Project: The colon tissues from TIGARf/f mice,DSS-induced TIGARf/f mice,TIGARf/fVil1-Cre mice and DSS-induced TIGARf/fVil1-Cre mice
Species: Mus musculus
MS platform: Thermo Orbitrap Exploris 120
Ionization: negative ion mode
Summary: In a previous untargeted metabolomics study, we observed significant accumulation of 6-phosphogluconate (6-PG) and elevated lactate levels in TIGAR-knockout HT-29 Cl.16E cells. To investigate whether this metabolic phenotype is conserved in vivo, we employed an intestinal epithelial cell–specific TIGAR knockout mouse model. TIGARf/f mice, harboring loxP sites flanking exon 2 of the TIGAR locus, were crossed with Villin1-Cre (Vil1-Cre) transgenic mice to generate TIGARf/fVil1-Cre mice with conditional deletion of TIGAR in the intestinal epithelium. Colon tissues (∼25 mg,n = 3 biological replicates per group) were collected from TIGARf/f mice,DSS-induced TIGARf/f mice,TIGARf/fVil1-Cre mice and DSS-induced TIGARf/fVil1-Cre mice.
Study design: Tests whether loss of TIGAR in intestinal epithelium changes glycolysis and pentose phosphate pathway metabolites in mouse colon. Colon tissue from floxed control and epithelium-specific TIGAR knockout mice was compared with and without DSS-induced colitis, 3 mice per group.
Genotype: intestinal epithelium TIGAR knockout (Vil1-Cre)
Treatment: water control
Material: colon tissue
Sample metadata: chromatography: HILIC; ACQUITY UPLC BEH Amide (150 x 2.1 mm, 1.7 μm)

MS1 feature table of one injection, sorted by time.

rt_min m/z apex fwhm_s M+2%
3.94 247.8923 1.5e5 5 -
3.95 540.3669 7.2e5 2 4
3.95 478.2936 5.0e5 3 -
3.96 244.8971 2.3e5 14 -
3.96 209.0456 4.2e5 2 -
3.96 211.9467 1.8e5 12 -
3.97 120.0316 3.6e5 2 -
3.97 119.9470 2.9e5 4 -
3.97 217.8782 2.8e5 16 -
3.97 210.9500 1.5e5 13 -
3.97 218.7784 1.4e5 35 -
3.98 171.8852 3.7e5 16 -
3.98 214.7832 3.1e5 35 -
3.98 212.7858 1.5e5 35 -
3.98 112.9861 4.5e5 2 -
3.99 526.2930 2.7e5 3 -
3.99 452.2780 4.3e5 3 -
3.99 216.7806 3.1e5 35 -
4.00 504.3100 2.0e5 2 -
4.00 885.5491 9.1e5 3 16
4.00 883.5337 4.3e5 3 -
4.02 340.0799 9.0e5 5 35
4.02 116.9286 3.5e5 16 -
4.02 582.2815 1.5e5 3 -
4.02 881.5183 1.4e5 2 -
4.02 502.2949 3.6e5 3 -
4.02 304.1038 3.6e5 5 -
4.02 741.1460 2.3e5 2 17
4.02 562.3130 1.3e5 2 -
4.03 857.5182 6.5e5 2 -
4.03 370.0689 3.7e5 2 -
4.04 466.2940 1.3e5 3 -
4.05 87.0088 3.4e5 7 -
4.05 859.5325 3.3e5 3 -
4.06 476.2780 5.8e5 2 -
4.06 464.3143 3.1e5 2 -
4.07 120.0316 3.5e5 6 -
4.07 598.3727 2.4e5 2 -
4.07 833.5182 1.8e5 2 -
4.07 407.2797 1.7e5 3 -
4.08 586.3361 1.5e5 3 -
4.09 198.8534 1.5e5 35 -
4.10 122.9758 1.0e6 14 -
4.10 450.2623 4.8e5 2 -
4.10 201.8478 4.6e5 35 -
4.10 198.9037 1.4e5 8 -
4.10 438.2987 4.8e5 2 -
4.11 939.6418 6.7e5 3 47
4.11 963.6859 5.3e5 3 21
4.11 966.6593 4.4e5 3 19
4.11 117.0557 2.8e5 1 -
4.11 369.2275 2.2e5 2 -
4.12 117.0558 6.4e5 2 -
4.13 132.8679 7.5e5 21 -
4.13 570.3414 3.9e5 2 -
4.13 71.0138 1.6e5 1 -
4.15 120.0316 3.5e5 3 -
4.16 71.0138 2.9e5 1 -
4.19 167.0462 7.5e5 2 3
4.19 407.2798 6.0e5 3 4
4.19 93.0206 2.1e5 4 -
4.20 467.3012 2.5e5 3 -
4.21 89.0244 2.9e5 6 -
4.21 157.0367 9.3e5 2 -
4.21 119.9470 5.1e5 15 -
4.21 114.0309 1.9e5 2 -
4.21 97.0043 1.3e5 2 -
4.22 374.9917 3.3e5 36 -
4.22 117.0192 1.5e5 6 -
4.22 87.0088 7.9e5 11 -
4.22 213.0172 2.0e5 5 -
4.22 99.0088 2.0e5 6 -
4.24 496.3044 1.6e5 2 -
4.24 195.9334 1.5e5 28 -
4.24 89.0244 3.1e5 1 -
4.27 93.0207 2.1e5 6 -
4.27 186.1136 1.5e5 2 -
4.28 89.0244 8.3e5 3 -
4.28 71.0139 2.4e5 20 -
4.28 245.9867 4.6e5 3 -
4.28 120.0316 3.6e5 5 -
4.29 407.2798 1.8e5 2 -
4.32 549.1038 8.0e5 2 9
4.32 274.0483 4.8e5 2 -
4.34 120.0316 3.5e5 7 -
4.35 115.0401 1.7e5 3 -
4.35 121.9441 1.7e5 28 -
4.35 122.9758 6.1e5 4 -
4.35 134.8947 6.0e5 27 -
4.35 116.9286 3.1e5 10 -
4.35 178.0180 1.6e5 2 -
4.36 199.0379 3.1e5 2 35
4.36 223.0823 5.1e5 2 -
4.36 163.0612 5.1e5 3 -
4.39 143.9915 1.7e5 41 -
4.39 293.0627 1.4e5 11 -
4.39 117.0558 3.9e5 2 -
4.41 106.0411 1.4e5 10 -
4.41 116.9286 2.8e5 3 -
4.41 223.0202 1.3e5 29 -
4.42 93.0207 2.2e5 32 -
4.42 381.0087 1.9e5 35 -
4.45 120.0316 3.8e5 4 -
4.45 124.9915 2.3e5 2 -
4.46 246.0884 3.3e5 2 -
4.47 89.0244 3.1e5 5 -
4.47 123.9021 2.8e5 14 -
4.47 125.9002 1.5e5 10 -
4.49 255.0259 1.1e6 2 -
4.49 87.0090 6.0e5 1 -
4.49 79.9572 2.5e5 1 -
4.50 190.8593 1.1e6 3 -
4.50 144.8664 8.1e5 3 -
4.50 106.9808 6.1e5 1 -
4.50 146.8635 5.8e5 3 -
4.51 192.8563 7.0e5 3 -
4.51 186.8641 2.5e5 3 -
4.51 249.9705 2.1e5 2 -
4.51 261.8924 1.1e6 2 -
4.51 218.8765 1.1e6 1 -
4.51 259.8161 1.0e6 2 -
4.51 263.8894 7.5e5 1 -
4.51 167.8367 5.8e5 1 -
4.51 223.8395 2.5e5 1 -
4.51 171.8305 2.1e5 3 -
4.51 256.8220 2.1e5 2 -
4.51 258.8191 2.0e5 2 -
4.51 253.8266 1.7e5 2 -
4.51 247.8922 1.7e5 1 -
4.51 220.8452 1.4e5 2 -
4.51 261.8132 1.4e5 2 -
4.51 265.8864 1.4e5 2 -
4.52 169.8343 1.0e6 3 -
4.52 220.8730 3.4e5 1 -
4.52 154.8687 1.8e5 3 -
4.52 83.0251 1.5e5 43 -
4.52 135.8948 1.1e6 3 -
4.52 155.8656 1.0e6 3 -
4.52 143.8685 9.5e5 1 -
4.52 193.8541 8.1e5 2 -
4.52 326.9939 7.6e5 2 -
4.52 161.0092 7.4e5 3 -
4.52 79.9572 5.8e5 2 -
4.52 132.9002 4.9e5 3 -
4.52 175.8284 4.4e5 17 -
4.52 145.8655 4.2e5 2 -
4.52 193.8156 3.5e5 2 -
4.52 147.8611 3.0e5 2 -
4.52 268.8554 2.8e5 2 -
4.52 270.8524 2.6e5 2 -
4.52 267.8576 2.3e5 1 -
4.52 269.8540 2.2e5 1 -
4.52 178.8227 1.8e5 23 -
4.52 99.0088 1.8e5 12 -
4.52 314.9761 1.5e5 1 -
4.52 156.8658 1.4e5 3 -
4.53 94.9249 1.0e6 1 -
4.53 299.9630 5.6e5 1 -
4.53 89.0244 4.4e5 1 -
4.53 160.9355 3.9e5 2 -
4.53 488.0912 3.9e5 1 -
4.53 236.9666 3.0e5 1 -
4.53 80.9652 2.8e5 4 -
4.53 153.0017 2.4e5 3 -
4.53 272.9442 2.3e5 2 -
4.53 296.0543 1.8e5 3 -
4.53 197.9431 1.8e5 1 -
4.53 292.0132 1.7e5 2 -
4.53 157.8628 1.6e5 3 -
4.53 106.9809 1.1e6 2 -
4.53 161.8422 6.4e5 5 -
4.53 159.8452 5.4e5 5 -
4.53 225.9263 5.1e5 3 -
4.53 186.9247 4.6e5 2 -
4.53 198.8090 3.9e5 3 -
4.53 268.8010 3.7e5 1 -
4.53 266.8040 2.5e5 2 -
4.53 203.0872 2.5e5 3 -
4.53 210.8423 2.1e5 2 -
4.53 261.9024 2.0e5 1 -
4.53 88.0404 1.9e5 3 -
4.53 152.8837 1.6e5 2 -
4.53 263.8992 1.5e5 2 -
4.54 79.9573 5.0e5 2 -
4.54 200.8062 4.6e5 3 -
4.54 120.0316 3.7e5 5 -
4.54 262.7840 3.6e5 2 -
4.54 202.8031 2.3e5 3 -
4.54 270.7979 2.2e5 2 -
4.54 247.9221 2.1e5 2 -
4.54 245.9251 2.1e5 1 -
4.54 260.7868 1.9e5 2 -
4.54 284.7750 1.9e5 1 -
4.54 264.7811 1.8e5 2 -
4.54 177.9031 1.8e5 4 -
4.54 150.8867 1.5e5 1 -
4.54 141.9803 1.5e5 2 -
4.54 208.8452 1.4e5 1 -
4.54 116.9285 3.6e5 5 -
4.54 96.9221 3.0e5 5 -
